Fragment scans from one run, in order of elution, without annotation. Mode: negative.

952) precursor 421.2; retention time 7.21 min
strong (>30%): 126.9 421.2

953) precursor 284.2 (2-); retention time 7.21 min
strong (>30%): 284.2
medium (5-30%): 287.2 471.4
weak (<5%): 472.3 241.2 501.1 126.9 284.5

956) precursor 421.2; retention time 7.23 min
strong (>30%): 421.2 126.9

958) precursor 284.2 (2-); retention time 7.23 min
strong (>30%): 284.2
medium (5-30%): 287.2 471.4
weak (<5%): 196.9 472.4 455.9 287.3

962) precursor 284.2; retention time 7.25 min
strong (>30%): 284.2
medium (5-30%): 284.7

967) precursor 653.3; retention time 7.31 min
strong (>30%): 653.3 126.9
medium (5-30%): 397.1 147.0

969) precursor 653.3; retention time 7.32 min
strong (>30%): 653.3 126.9
medium (5-30%): 284.2 353.9 415.2 459.5 397.1

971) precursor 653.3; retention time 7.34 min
strong (>30%): 653.3 397.1 255.2
medium (5-30%): 126.9 116.9 415.1 398.1 514.2 653.3

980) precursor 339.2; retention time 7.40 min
strong (>30%): 339.2

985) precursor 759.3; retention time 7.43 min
strong (>30%): 759.3 126.9

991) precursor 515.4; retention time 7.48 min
strong (>30%): 159.1 441.4 201.1 442.4 156.1 126.9
medium (5-30%): 397.3 476.3 396.3 428.3 440.4 215.1

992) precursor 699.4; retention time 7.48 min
strong (>30%): 699.4 126.9 653.4
medium (5-30%): 397.1

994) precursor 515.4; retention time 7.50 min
strong (>30%): 441.4 159.1 442.4 396.3
medium (5-30%): 201.1 126.9 157.1 443.4 157.1

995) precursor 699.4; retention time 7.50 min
strong (>30%): 699.4 126.9
medium (5-30%): 669.5 699.3

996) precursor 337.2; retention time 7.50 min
strong (>30%): 337.2

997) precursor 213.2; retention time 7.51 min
strong (>30%): 213.2

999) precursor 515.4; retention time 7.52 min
strong (>30%): 201.1 441.4 159.1 156.1 442.4
medium (5-30%): 126.9 396.3 397.3 202.1 443.4 397.3

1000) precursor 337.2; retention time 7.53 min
strong (>30%): 337.2

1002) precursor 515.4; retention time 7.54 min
strong (>30%): 441.4 201.1 126.9
medium (5-30%): 442.4 159.1 210.4 396.3 156.1 275.1 202.1 201.1

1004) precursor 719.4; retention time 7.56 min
strong (>30%): 719.4 126.9

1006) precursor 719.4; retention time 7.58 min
strong (>30%): 126.9 719.4
medium (5-30%): 719.3

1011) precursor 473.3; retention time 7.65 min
strong (>30%): 473.3
medium (5-30%): 126.9

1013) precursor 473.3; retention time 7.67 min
strong (>30%): 473.3

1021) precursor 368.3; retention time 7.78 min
strong (>30%): 130.1 368.3 324.3 126.9

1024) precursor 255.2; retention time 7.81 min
strong (>30%): 255.2

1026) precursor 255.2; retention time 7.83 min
strong (>30%): 255.2

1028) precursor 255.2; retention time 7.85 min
strong (>30%): 255.2
medium (5-30%): 154.6

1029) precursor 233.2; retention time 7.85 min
strong (>30%): 233.2

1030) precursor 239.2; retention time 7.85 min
strong (>30%): 221.1 239.2

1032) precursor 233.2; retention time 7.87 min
strong (>30%): 233.2
medium (5-30%): 164.1

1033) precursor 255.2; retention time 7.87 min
strong (>30%): 255.2

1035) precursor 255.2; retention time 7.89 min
strong (>30%): 255.2
medium (5-30%): 235.1

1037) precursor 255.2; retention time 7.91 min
strong (>30%): 255.2

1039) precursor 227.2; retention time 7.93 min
strong (>30%): 227.2

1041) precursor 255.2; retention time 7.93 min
strong (>30%): 255.2

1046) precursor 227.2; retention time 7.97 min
strong (>30%): 227.2

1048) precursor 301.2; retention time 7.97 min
strong (>30%): 255.2

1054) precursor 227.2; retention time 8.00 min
strong (>30%): 227.2
weak (<5%): 193.8

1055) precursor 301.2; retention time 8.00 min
strong (>30%): 301.2

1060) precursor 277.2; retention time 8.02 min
strong (>30%): 277.2

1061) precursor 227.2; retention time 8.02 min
strong (>30%): 227.2

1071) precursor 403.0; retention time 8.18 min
strong (>30%): 126.9

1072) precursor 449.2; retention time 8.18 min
strong (>30%): 449.3 428.1

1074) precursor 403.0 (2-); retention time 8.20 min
strong (>30%): 384.0 687.1 385.5

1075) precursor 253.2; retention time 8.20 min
strong (>30%): 253.2

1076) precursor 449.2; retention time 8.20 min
strong (>30%): 272.2

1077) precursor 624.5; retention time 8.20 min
strong (>30%): 126.9

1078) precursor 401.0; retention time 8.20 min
strong (>30%): 126.9

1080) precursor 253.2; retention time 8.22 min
strong (>30%): 253.2
weak (<5%): 228.0

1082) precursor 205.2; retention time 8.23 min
strong (>30%): 205.2

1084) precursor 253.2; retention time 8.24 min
strong (>30%): 253.2

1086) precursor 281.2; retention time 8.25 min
strong (>30%): 281.2

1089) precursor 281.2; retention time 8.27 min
strong (>30%): 281.2
medium (5-30%): 281.2

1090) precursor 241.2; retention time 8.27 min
strong (>30%): 241.2

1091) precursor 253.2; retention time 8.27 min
strong (>30%): 253.2
weak (<5%): 206.2

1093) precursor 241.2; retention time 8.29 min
strong (>30%): 241.2

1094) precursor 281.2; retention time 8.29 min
strong (>30%): 281.2

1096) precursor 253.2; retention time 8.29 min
strong (>30%): 253.2

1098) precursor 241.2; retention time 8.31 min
strong (>30%): 241.2
medium (5-30%): 222.1

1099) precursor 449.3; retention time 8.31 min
strong (>30%): 449.3
medium (5-30%): 434.3 405.3

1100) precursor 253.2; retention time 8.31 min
strong (>30%): 253.2
weak (<5%): 235.2

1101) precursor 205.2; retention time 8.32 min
strong (>30%): 205.2
weak (<5%): 189.1

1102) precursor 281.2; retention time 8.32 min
strong (>30%): 281.2

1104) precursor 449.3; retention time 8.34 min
strong (>30%): 449.3
medium (5-30%): 363.2 434.3

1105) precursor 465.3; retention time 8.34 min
strong (>30%): 407.3 465.3 389.3 126.9
medium (5-30%): 465.3

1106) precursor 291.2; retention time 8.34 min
strong (>30%): 291.2 236.1 221.2

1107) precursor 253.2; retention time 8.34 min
strong (>30%): 253.2
medium (5-30%): 235.2

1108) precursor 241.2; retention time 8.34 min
strong (>30%): 241.2
medium (5-30%): 222.1

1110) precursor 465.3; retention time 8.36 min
strong (>30%): 465.3 407.3
medium (5-30%): 389.3
weak (<5%): 301.8 355.2 126.9 465.2 153.0

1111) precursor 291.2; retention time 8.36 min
strong (>30%): 291.2 236.1

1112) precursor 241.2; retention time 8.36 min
strong (>30%): 241.2

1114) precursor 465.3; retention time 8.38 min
strong (>30%): 465.3
medium (5-30%): 407.3 389.3

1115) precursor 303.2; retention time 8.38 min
strong (>30%): 303.2 219.1 289.2 285.2

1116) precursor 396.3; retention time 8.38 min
strong (>30%): 130.1 396.3
medium (5-30%): 396.3

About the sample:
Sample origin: Asparagopsis taxiformis
Mass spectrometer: Bruker timsTOF
This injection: extract: crude extract; sampling year: 2022; material: gametophyte thalli; time: Summer; month: 6; sample source: sample
Dataset: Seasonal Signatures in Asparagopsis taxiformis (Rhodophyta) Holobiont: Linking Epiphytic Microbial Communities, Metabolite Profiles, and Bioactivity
